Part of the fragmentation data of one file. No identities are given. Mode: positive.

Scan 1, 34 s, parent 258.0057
very strong, 60-100%: 104.1069. weak, 0-5%: 124.9996 184.0731.

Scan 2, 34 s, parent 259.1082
very strong, 60-100%: 104.1071 105.1104. weak, 0-5%: 124.9998 185.0769.

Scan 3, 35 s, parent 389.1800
very strong, 60-100%: 214.0065 271.9649. strong, 25-60%: 242.0009 273.9628. medium, 5-25%: 104.1074 134.0182 134.9661 176.0414 177.0247 184.0948 212.0213 258.1092 264.0823 272.9696 275.9081 280.0921 289.2456.

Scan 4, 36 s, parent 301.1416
very strong, 60-100%: 301.1410. strong, 25-60%: 96.9220 186.9122. medium, 5-25%: 164.0300 164.9305 165.0335 165.9872 176.0287 176.0420 176.0658 198.9754 254.8997. weak, 0-5%: 51.0559 134.0194 232.8970 260.3288.

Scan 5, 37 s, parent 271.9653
very strong, 60-100%: 214.0065. strong, 25-60%: 135.9774. medium, 5-25%: 271.9652. weak, 0-5%: 136.0067.

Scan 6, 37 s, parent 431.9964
very strong, 60-100%: 374.0371. medium, 5-25%: 90.9767 158.9642 159.9675 160.0347 168.9641 226.9517 227.9553 228.0383 296.0245 296.0657. weak, 0-5%: 104.1068 258.1106 280.0936.

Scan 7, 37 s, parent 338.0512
very strong, 60-100%: 280.0920. strong, 25-60%: 202.8863 221.0188 270.8736. medium, 5-25%: 104.1072 186.9113. weak, 0-5%: 134.0193 254.8989 280.0592.

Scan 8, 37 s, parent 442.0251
very strong, 60-100%: 374.0372.

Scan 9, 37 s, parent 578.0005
very strong, 60-100%: 374.0370. medium, 5-25%: 396.0197 464.0063.

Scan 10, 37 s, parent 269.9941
very strong, 60-100%: 134.0188. medium, 5-25%: 164.9302 202.8862. weak, 0-5%: 170.0425 252.0843.

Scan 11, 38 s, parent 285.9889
very strong, 60-100%: 149.9933 150.0137 228.0374. strong, 25-60%: 168.9640. medium, 5-25%: 120.0032 226.9224.

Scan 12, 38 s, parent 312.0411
very strong, 60-100%: 184.9378 244.0112. strong, 25-60%: 176.0658 228.0371. medium, 5-25%: 164.9301 168.9638 176.0084 176.0290 176.0411 244.8704. weak, 0-5%: 86.0965 214.0063 252.9249.

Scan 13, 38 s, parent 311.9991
very strong, 60-100%: 184.9378 244.0113. strong, 25-60%: 176.0658 228.0374. medium, 5-25%: 164.9302 168.9638 176.0085 176.0426. weak, 0-5%: 176.0290 252.9249 311.9987.

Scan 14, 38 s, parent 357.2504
very strong, 60-100%: 357.2496. medium, 5-25%: 72.0809 229.1551. weak, 0-5%: 157.8478 220.8586 221.0405 221.9964 237.1512 288.8474 294.3131 329.3056.

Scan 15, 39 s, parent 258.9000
very strong, 60-100%: 104.1071 122.9246. strong, 25-60%: 105.1104. weak, 0-5%: 124.9999.

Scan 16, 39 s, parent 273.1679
very strong, 60-100%: 273.1673. medium, 5-25%: 273.1337.

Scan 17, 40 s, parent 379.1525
very strong, 60-100%: 379.1521. strong, 25-60%: 106.9508. medium, 5-25%: 75.0472 174.9393 228.0381 244.0109 296.0643 311.9959 340.3677.

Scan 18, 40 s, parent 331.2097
very strong, 60-100%: 331.2091. weak, 0-5%: 58.0489 98.9839 262.8439.

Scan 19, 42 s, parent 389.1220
very strong, 60-100%: 206.0554. strong, 25-60%: 104.1071. medium, 5-25%: 146.9815 389.1196.

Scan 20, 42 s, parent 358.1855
very strong, 60-100%: 184.0735. medium, 5-25%: 175.1193.

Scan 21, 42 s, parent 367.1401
very strong, 60-100%: 184.0734. strong, 25-60%: 104.1071. medium, 5-25%: 367.1393.

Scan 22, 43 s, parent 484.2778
very strong, 60-100%: 484.2764. medium, 5-25%: 351.2395. weak, 0-5%: 68.9481 84.0810 140.1840 297.8832 386.3659 461.0836.

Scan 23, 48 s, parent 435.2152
very strong, 60-100%: 435.2137. medium, 5-25%: 91.3742. weak, 0-5%: 50.3735 52.3688 53.2002 56.9847 61.0565 100.1913 130.7724.

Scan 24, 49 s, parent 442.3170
very strong, 60-100%: 285.1338. strong, 25-60%: 100.8600 161.0621 267.1228 269.3312 299.9879 403.1518 423.3613. medium, 5-25%: 53.9976 67.0127.

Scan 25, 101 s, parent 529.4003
very strong, 60-100%: 184.0735.

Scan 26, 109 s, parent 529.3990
very strong, 60-100%: 184.0736. medium, 5-25%: 104.1071 529.3991.

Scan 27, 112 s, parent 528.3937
very strong, 60-100%: 104.1071 184.0735. strong, 25-60%: 528.3922. medium, 5-25%: 510.3839.

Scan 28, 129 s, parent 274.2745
very strong, 60-100%: 274.2742. weak, 0-5%: 62.4363 87.0483 89.7965 214.5050 240.5197.

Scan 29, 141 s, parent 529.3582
very strong, 60-100%: 122.0714. medium, 5-25%: 408.2939.

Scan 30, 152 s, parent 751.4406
very strong, 60-100%: 751.4397. medium, 5-25%: 159.8744 553.5853 557.8583. weak, 0-5%: 87.9536 97.0786.

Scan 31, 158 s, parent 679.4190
very strong, 60-100%: 679.4168. medium, 5-25%: 559.4195. weak, 0-5%: 53.0631 54.0087 262.1673 303.7432 523.0686.

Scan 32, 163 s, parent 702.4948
very strong, 60-100%: 80.0660 87.9209 92.0514 227.0796 243.2343 323.8017.

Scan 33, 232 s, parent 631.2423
very strong, 60-100%: 164.9206. strong, 25-60%: 262.8974. weak, 0-5%: 202.2233 258.8979.

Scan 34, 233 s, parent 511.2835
very strong, 60-100%: 142.9388. weak, 0-5%: 91.3746.

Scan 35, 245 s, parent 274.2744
very strong, 60-100%: 274.2742. weak, 0-5%: 65.0002 74.6081 75.6415 80.9057 155.6345 205.5728.

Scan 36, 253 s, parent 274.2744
very strong, 60-100%: 274.2740. weak, 0-5%: 52.9718 91.3746 229.7476.

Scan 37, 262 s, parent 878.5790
very strong, 60-100%: 415.1739 471.2363 527.2986. strong, 25-60%: 581.2391. medium, 5-25%: 65.0858 65.9926 75.1063 266.9643 282.8115 327.3026 482.8100 563.2234 623.5479 731.4119.

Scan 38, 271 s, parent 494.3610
very strong, 60-100%: 322.3470. strong, 25-60%: 340.3561 476.3492 494.3608. medium, 5-25%: 82.0238 140.8669 293.1346 298.8418 302.7695 420.3225.

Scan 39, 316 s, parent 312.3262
very strong, 60-100%: 312.3261. weak, 0-5%: 50.9744 56.3406 300.3952.

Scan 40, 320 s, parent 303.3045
very strong, 60-100%: 303.3079. medium, 5-25%: 127.1690 221.9588 235.2595 274.7657.

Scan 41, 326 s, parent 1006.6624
very strong, 60-100%: 415.1756 487.1960 635.2475 653.2559. strong, 25-60%: 321.1338 377.1981 471.2400 543.2607 599.3222 691.3137. medium, 5-25%: 124.9633 149.1510 215.8849 469.1930 525.2482 581.3138 731.4055 747.3709 993.0695.

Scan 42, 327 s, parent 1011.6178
very strong, 60-100%: 1011.6171. weak, 0-5%: 117.9042 295.3354 410.2188 547.5144 567.7175 708.6719 851.7639 865.9175.

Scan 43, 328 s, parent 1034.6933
very strong, 60-100%: 73.0329 169.1842 346.9972 366.1783.

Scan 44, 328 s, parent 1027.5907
very strong, 60-100%: 1027.5883. medium, 5-25%: 72.8769 87.9263 272.9905 404.9641 504.3608 541.0486 637.1273 695.8151.

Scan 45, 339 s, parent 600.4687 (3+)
very strong, 60-100%: 404.8477. strong, 25-60%: 386.8388 415.2549. medium, 5-25%: 133.0857 177.1122 282.1407 816.7250. weak, 0-5%: 249.2531 319.4039 532.6295.

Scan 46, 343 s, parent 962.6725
very strong, 60-100%: 70.0936 92.1287 132.8506 324.2269.

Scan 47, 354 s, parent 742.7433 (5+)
very strong, 60-100%: 546.7883. strong, 25-60%: 528.7767 644.7700. medium, 5-25%: 402.2464 406.6212 3264.3386 3582.8828.

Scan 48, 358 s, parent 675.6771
very strong, 60-100%: 338.3414. strong, 25-60%: 184.0738 321.3153. medium, 5-25%: 73.9337 105.1050 128.8250 135.1168 149.1320 153.8399 187.1603 227.9487 441.0982 560.3612 567.6630 590.5395.

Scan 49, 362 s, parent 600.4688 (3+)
very strong, 60-100%: 404.8482. strong, 25-60%: 133.0856 386.8386 415.2541. medium, 5-25%: 177.1122 284.8886 306.3415 559.8545 600.4677 607.7852 914.0026 1163.7756. weak, 0-5%: 133.2391 136.8255 191.2683 197.8711 208.7981.

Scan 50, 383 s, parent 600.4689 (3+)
very strong, 60-100%: 404.8470. strong, 25-60%: 133.0855 386.8376 415.2548. medium, 5-25%: 177.1122 260.7825 284.8876 327.1201 353.1900 465.9810 600.4672 764.3301 828.6333 873.0341 1223.8495. weak, 0-5%: 131.3358 139.6434 140.4490.

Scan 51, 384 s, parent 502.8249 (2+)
very strong, 60-100%: 386.8375 404.8479. strong, 25-60%: 284.8896 368.8282. medium, 5-25%: 88.1121 164.9295 266.8792. weak, 0-5%: 306.8719 429.6594 538.2850 542.3978 542.4825 869.4574.

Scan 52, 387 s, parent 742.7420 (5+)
very strong, 60-100%: 546.7895. strong, 25-60%: 528.7799 644.7712. medium, 5-25%: 268.3530 309.1224 412.0039 456.1194 499.3898 532.6193 626.7606 786.3103 3496.0251.

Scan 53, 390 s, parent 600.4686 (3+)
very strong, 60-100%: 404.8483. strong, 25-60%: 133.0854 386.8377 415.2533. medium, 5-25%: 177.1120 266.5327 368.8242 386.5219 600.4655 606.8411 733.2717 866.0635 913.5858 935.2119 1171.1567. weak, 0-5%: 158.8270 165.4185 174.3608 192.7565 193.4641 202.9840.

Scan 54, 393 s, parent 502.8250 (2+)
very strong, 60-100%: 284.8890 386.8372 404.8479. medium, 5-25%: 88.1120 164.9303 266.8785 306.8694 368.8258. weak, 0-5%: 225.7575 382.8666.

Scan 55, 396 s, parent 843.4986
very strong, 60-100%: 664.4728 723.5364. strong, 25-60%: 540.4762. medium, 5-25%: 110.9163 181.0111 260.7670 542.1921.

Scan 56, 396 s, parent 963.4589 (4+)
very strong, 60-100%: 723.5444. strong, 25-60%: 664.4710. medium, 5-25%: 331.8279 445.4038 530.2432 540.4706 711.6121 1004.6721 2058.7612 2229.5569.

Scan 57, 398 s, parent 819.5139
very strong, 60-100%: 459.2487 481.2332. medium, 5-25%: 60.9112 162.1335 177.9983 312.9405 339.2890 340.2919 383.2538 464.7210 483.2509.

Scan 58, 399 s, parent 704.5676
very strong, 60-100%: 184.0735. weak, 0-5%: 185.0772 186.0780.

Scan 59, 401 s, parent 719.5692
very strong, 60-100%: 184.0735. medium, 5-25%: 59.0494.

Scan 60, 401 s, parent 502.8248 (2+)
very strong, 60-100%: 386.8371 404.8473. strong, 25-60%: 88.1123 284.8888. medium, 5-25%: 164.9292 266.8785 306.8715 368.8268. weak, 0-5%: 77.3543 88.2242 146.7760 156.0409 436.1923 672.8765 730.6237 923.7889.

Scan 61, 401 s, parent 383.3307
very strong, 60-100%: 164.9302. strong, 25-60%: 266.8785 284.8891 383.3318. medium, 5-25%: 142.9484 247.2426 262.9071 365.3197. weak, 0-5%: 244.8960.

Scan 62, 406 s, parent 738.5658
very strong, 60-100%: 184.0733. weak, 0-5%: 59.0495.

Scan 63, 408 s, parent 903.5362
very strong, 60-100%: 577.5199. medium, 5-25%: 291.1207 382.8139 620.1341 626.5317 879.8553. weak, 0-5%: 110.8865 322.3358 572.4154.

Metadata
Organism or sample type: Homo sapiens
Instrument: Thermo Q Exactive Orbitrap
Study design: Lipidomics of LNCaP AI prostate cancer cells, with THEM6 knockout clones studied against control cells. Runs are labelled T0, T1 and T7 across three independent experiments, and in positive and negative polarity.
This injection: material: LNCaP AI cells; extract: butanol-methanol (1:1); strain: LNCaP AI; method: positive polarity, reversed-phase C18; chromatography: Reversed phase; Acquity CSH C18 (100 x 2.1mm, 1.7um)
Study: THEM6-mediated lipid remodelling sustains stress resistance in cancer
